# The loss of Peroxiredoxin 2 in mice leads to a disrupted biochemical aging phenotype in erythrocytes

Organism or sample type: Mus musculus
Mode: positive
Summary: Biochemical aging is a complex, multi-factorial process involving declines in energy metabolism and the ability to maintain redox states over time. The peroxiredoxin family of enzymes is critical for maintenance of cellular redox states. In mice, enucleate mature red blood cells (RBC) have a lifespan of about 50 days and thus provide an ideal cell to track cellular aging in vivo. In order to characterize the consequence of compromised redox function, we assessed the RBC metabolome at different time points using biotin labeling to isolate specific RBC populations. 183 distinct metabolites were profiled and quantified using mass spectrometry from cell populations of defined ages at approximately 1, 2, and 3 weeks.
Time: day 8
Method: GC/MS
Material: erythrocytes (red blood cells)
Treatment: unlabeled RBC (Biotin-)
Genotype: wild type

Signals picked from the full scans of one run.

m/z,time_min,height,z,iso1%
332.4,14.72,7.0e5,-,-
124.2,14.72,7.0e5,-,-
164.3,14.72,5.8e5,-,-
136.2,14.72,5.1e5,-,-
126.2,14.72,4.9e5,-,-
179.2,14.72,4.7e5,-,-
358.4,14.72,4.7e5,-,-
166.2,14.72,4.5e5,-,-
139.2,14.72,4.2e5,-,-
221.2,14.72,4.2e5,-,-
99.1,14.72,3.9e5,-,-
192.3,14.72,3.7e5,-,-
112.1,14.72,3.6e5,-,-
98.1,14.72,3.3e5,-,-
72.2,14.72,9.1e5,-,-
218.3,14.72,3.7e5,-,-
340.5,14.72,3.1e5,-,-
368.4,14.72,5.6e6,1,30
353.4,14.72,3.7e6,1,25
247.3,14.72,2.2e6,1,19
255.3,14.72,2.0e6,1,23
161.2,14.72,1.8e6,-,-
458.4,14.72,1.6e6,1,36
123.2,14.72,1.4e6,-,-
149.2,14.72,1.3e6,-,-
327.3,14.72,1.3e6,-,-
132.2,14.72,1.2e6,-,-
163.2,14.72,1.2e6,-,-
94.1,14.72,1.0e6,-,-
275.3,14.72,1.0e6,1,28
173.1,14.72,1.0e6,-,-
111.1,14.72,9.8e5,-,-
108.1,14.72,9.5e5,-,-
443.4,14.72,9.4e5,1,35
134.2,14.72,8.6e5,-,-
137.2,14.72,8.4e5,-,-
233.3,14.72,7.1e5,-,-
177.2,14.72,7.1e5,-,-
171.2,14.72,6.9e5,-,-
201.3,14.72,6.6e5,-,-
191.2,14.72,6.6e5,-,-
193.2,14.72,6.5e5,-,-
259.3,14.72,6.2e5,-,-
127.1,14.72,6.1e5,-,-
162.2,14.72,6.0e5,-,-
274.3,14.72,6.0e5,-,-
205.3,14.72,5.9e5,-,-
68.2,14.72,5.2e5,-,-
301.3,14.72,4.9e5,-,-
110.2,14.72,4.7e5,-,-
246.3,14.72,4.6e5,-,-
227.3,14.72,4.2e5,-,-
228.3,14.72,3.5e5,-,-
202.3,14.72,3.4e5,-,-
141.3,14.72,3.4e5,-,-
103.0,14.72,3.4e5,-,-
172.2,14.72,3.3e5,-,-
78.1,14.72,3.1e5,-,-
129.1,14.73,1.5e7,1,18
73.0,14.73,1.0e7,-,-
329.3,14.73,9.1e6,1,24
75.0,14.73,5.9e6,-,-
95.1,14.73,5.0e6,1,14
119.1,14.73,4.8e6,-,-
121.1,14.73,4.6e6,-,-
57.1,14.73,4.1e6,1,6
55.1,14.73,4.0e6,-,-
145.1,14.73,4.0e6,-,-
81.1,14.73,3.9e6,1,13
107.1,14.73,3.9e6,-,-
69.1,14.73,3.6e6,-,-
105.1,14.73,3.5e6,-,-
71.1,14.73,3.0e6,-,-
109.1,14.73,2.8e6,-,-
133.1,14.73,2.8e6,-,-
328.4,14.73,2.7e6,-,-
147.1,14.73,2.6e6,-,-
120.2,14.73,2.6e6,-,-
91.1,14.73,2.6e6,-,-
159.2,14.73,2.5e6,-,-
93.1,14.73,2.5e6,-,-
67.1,14.73,2.1e6,-,-
213.2,14.73,2.1e6,-,-
143.2,14.73,2.0e6,-,-
135.1,14.73,2.0e6,-,-
79.1,14.73,2.0e6,-,-
128.1,14.73,2.0e6,-,-
83.1,14.73,1.7e6,-,-
160.2,14.73,1.6e6,-,-
117.1,14.73,1.5e6,-,-
146.2,14.73,1.4e6,-,-
74.1,14.73,1.4e6,-,-
144.2,14.73,1.2e6,-,-
106.2,14.73,1.2e6,-,-
203.2,14.73,1.2e6,-,-
217.2,14.73,1.1e6,-,-
122.2,14.73,1.1e6,-,-
206.3,14.73,1.0e6,-,-
157.1,14.73,9.0e5,-,-
148.1,14.73,8.9e5,-,-
77.0,14.73,8.8e5,-,-
199.2,14.73,8.6e5,-,-
118.1,14.73,8.5e5,-,-
185.2,14.73,8.3e5,-,-
158.2,14.73,8.1e5,-,-
92.1,14.73,7.8e5,-,-
175.2,14.73,7.7e5,-,-
189.2,14.73,7.6e5,-,-
326.3,14.73,7.4e5,-,-
215.2,14.73,7.3e5,-,-
70.2,14.73,7.2e5,-,-
56.1,14.73,6.9e5,-,-
115.1,14.73,6.7e5,-,-
116.1,14.73,6.7e5,-,-
155.1,14.73,6.3e5,-,-
367.5,14.73,6.3e5,-,-
214.3,14.73,6.1e5,-,-
187.2,14.73,5.8e5,-,-
142.2,14.73,5.8e5,-,-
174.3,14.73,5.7e5,-,-
245.3,14.73,5.2e5,-,-
85.1,14.73,4.7e5,-,-
352.4,14.73,4.6e5,-,-
80.1,14.73,4.4e5,-,-
325.1,14.73,4.3e5,-,-
197.2,14.73,4.2e5,-,-
229.2,14.73,4.1e5,-,-
196.2,14.73,4.1e5,-,-
104.1,14.73,4.1e5,-,-
200.2,14.73,4.0e5,-,-
156.2,14.73,3.9e5,-,-
169.2,14.73,3.7e5,-,-
273.1,14.73,3.5e5,-,-
204.3,14.73,3.4e5,-,-
66.2,14.73,3.3e5,-,-
181.2,14.73,3.2e5,-,-
103.3,14.73,3.2e5,-,-
212.3,14.73,3.2e5,-,-
61.1,14.73,3.1e5,-,-
101.0,14.73,3.1e5,-,-
206.3,14.88,3.5e5,-,-
206.2,15.23,3.6e5,-,-
206.6,15.27,4.6e5,-,-
206.5,15.33,5.1e5,-,-
72.6,15.35,5.7e5,-,-
206.0,15.36,3.3e5,-,-
206.3,15.44,3.4e5,-,-
206.4,15.56,3.8e5,-,-
206.3,15.72,3.5e5,-,-
206.3,16.21,4.8e5,-,-
280.6,16.31,3.3e5,-,-
311.3,16.40,4.2e5,1,32
147.2,16.42,6.1e5,-,-
206.3,16.70,3.7e5,-,-
280.5,16.77,3.2e5,-,-
206.5,17.01,5.6e5,-,-
72.5,17.17,4.1e5,-,-
206.1,17.18,3.2e5,-,-
72.5,17.37,4.1e5,-,-
206.2,17.47,3.3e5,-,-
